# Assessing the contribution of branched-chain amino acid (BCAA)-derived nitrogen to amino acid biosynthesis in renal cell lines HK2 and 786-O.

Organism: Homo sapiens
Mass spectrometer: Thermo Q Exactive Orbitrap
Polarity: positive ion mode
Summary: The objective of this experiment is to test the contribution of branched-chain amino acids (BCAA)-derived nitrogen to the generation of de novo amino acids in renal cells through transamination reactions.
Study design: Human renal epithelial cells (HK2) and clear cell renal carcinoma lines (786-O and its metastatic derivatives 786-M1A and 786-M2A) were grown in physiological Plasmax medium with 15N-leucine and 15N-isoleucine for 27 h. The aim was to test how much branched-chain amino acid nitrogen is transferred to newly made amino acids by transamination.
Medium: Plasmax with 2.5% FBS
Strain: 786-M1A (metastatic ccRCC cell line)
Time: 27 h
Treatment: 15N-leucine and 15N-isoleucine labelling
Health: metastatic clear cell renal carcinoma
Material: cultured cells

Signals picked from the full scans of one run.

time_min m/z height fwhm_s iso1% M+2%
6.92 177.043 7.9e5 33 - -
6.92 283.049 7.7e5 34 - -
6.92 102.091 7.3e5 13 - -
6.92 447.050 2.8e5 18 - -
6.92 601.067 1.8e5 24 - -
6.92 79.671 1.4e5 27 - -
6.92 78.785 1.3e5 27 - -
6.92 290.001 1.1e5 17 - -
6.92 722.047 9.3e4 19 - -
6.94 495.062 9.5e5 27 - -
6.94 660.062 8.3e5 34 - -
6.94 450.047 7.7e5 33 - -
6.94 662.059 6.5e5 32 - -
6.94 79.229 3.5e5 29 - -
6.94 344.041 2.8e5 28 - -
6.94 79.227 2.7e5 32 - -
6.94 289.040 2.7e5 24 - -
6.94 79.673 1.8e5 27 - -
6.94 500.053 1.8e5 12 - -
6.94 472.554 1.7e5 8 - -
6.94 420.550 1.7e5 13 - -
6.94 724.011 1.6e5 37 - -
6.94 474.552 1.5e5 8 - -
6.94 549.063 1.4e5 13 - -
6.94 449.047 1.2e5 13 - -
6.96 179.040 8.0e5 31 - -
6.96 181.037 2.6e5 29 - -
6.96 452.044 2.3e5 19 - -
6.96 502.014 1.7e5 24 - -
6.96 365.549 1.7e5 10 - -
6.96 235.153 1.3e5 9 - -
6.96 506.008 1.3e5 10 - -
6.96 552.557 1.0e5 12 - -
6.98 718.020 6.8e5 39 - -
6.98 395.047 6.6e5 28 - -
6.98 389.055 6.0e5 23 - -
6.98 556.054 4.6e5 18 - -
6.98 445.053 2.7e5 15 - -
6.98 345.002 2.5e5 31 - -
6.98 394.048 1.9e5 4 - -
6.98 452.393 1.8e5 6 - -
6.98 584.471 9.0e4 20 - -
6.98 553.556 8.7e4 13 - -
7.00 442.058 1.1e6 32 - -
7.00 607.059 1.0e6 24 33 61
7.00 658.065 8.0e5 28 - -
7.00 287.043 7.9e5 32 - -
7.00 603.065 6.6e5 23 33 -
7.00 656.068 5.9e5 23 - -
7.00 550.062 5.3e5 20 - -
7.00 505.047 4.6e5 29 - -
7.00 397.043 3.0e5 17 - -
7.00 79.007 3.0e5 29 - -
7.00 723.050 2.9e5 24 - -
7.00 79.451 2.9e5 29 - -
7.00 79.449 2.3e5 29 - -
7.00 79.006 2.2e5 31 - -
7.00 418.553 2.2e5 6 - -
7.02 551.060 6.5e5 20 - -
7.02 555.054 6.4e5 17 - -
7.02 606.060 3.9e5 15 - -
7.02 664.056 3.2e5 28 - -
7.02 558.049 1.7e5 6 - -
7.02 239.148 1.5e5 32 - -
7.04 722.014 3.4e5 46 - -
7.04 156.984 3.4e5 52 - -
7.04 343.005 3.2e5 36 - -
7.04 163.122 2.8e5 9 - -
7.06 144.065 2.0e5 5 - -
7.06 496.419 1.7e5 33 - -
7.08 720.017 5.2e5 48 - -
7.08 157.024 2.1e5 6 - -
7.10 223.107 5.7e5 9 - -
7.13 147.044 1.0e6 9 - -
7.13 119.049 1.0e6 10 - -
7.13 141.113 8.6e5 14 - -
7.13 203.052 6.0e5 9 - -
7.13 81.045 3.0e5 9 - -
7.13 91.054 2.7e5 9 - -
7.13 400.243 9.9e4 9 - -
7.13 91.988 9.8e4 13 - -
7.13 80.131 9.2e4 11 - -
7.15 391.283 5.2e5 136 - -
7.15 333.029 5.1e5 8 - -
7.15 261.090 4.2e5 10 - -
7.15 313.175 4.1e5 6 - -
7.15 256.165 3.3e5 9 - -
7.15 101.115 1.3e5 17 - -
7.17 198.088 5.3e5 9 - -
7.17 82.052 2.6e5 8 - -
7.17 85.027 1.4e5 18 - -
7.17 262.143 1.4e5 11 - -
7.17 95.049 9.9e4 9 - -
7.19 172.096 3.3e5 111 - -
7.21 327.157 2.8e5 9 - -
7.21 157.097 2.4e5 32 - -
7.23 394.352 3.5e5 6 - -
7.25 103.039 8.1e5 23 - -
7.25 98.984 6.6e5 8 - -
7.27 226.044 3.3e5 10 - -
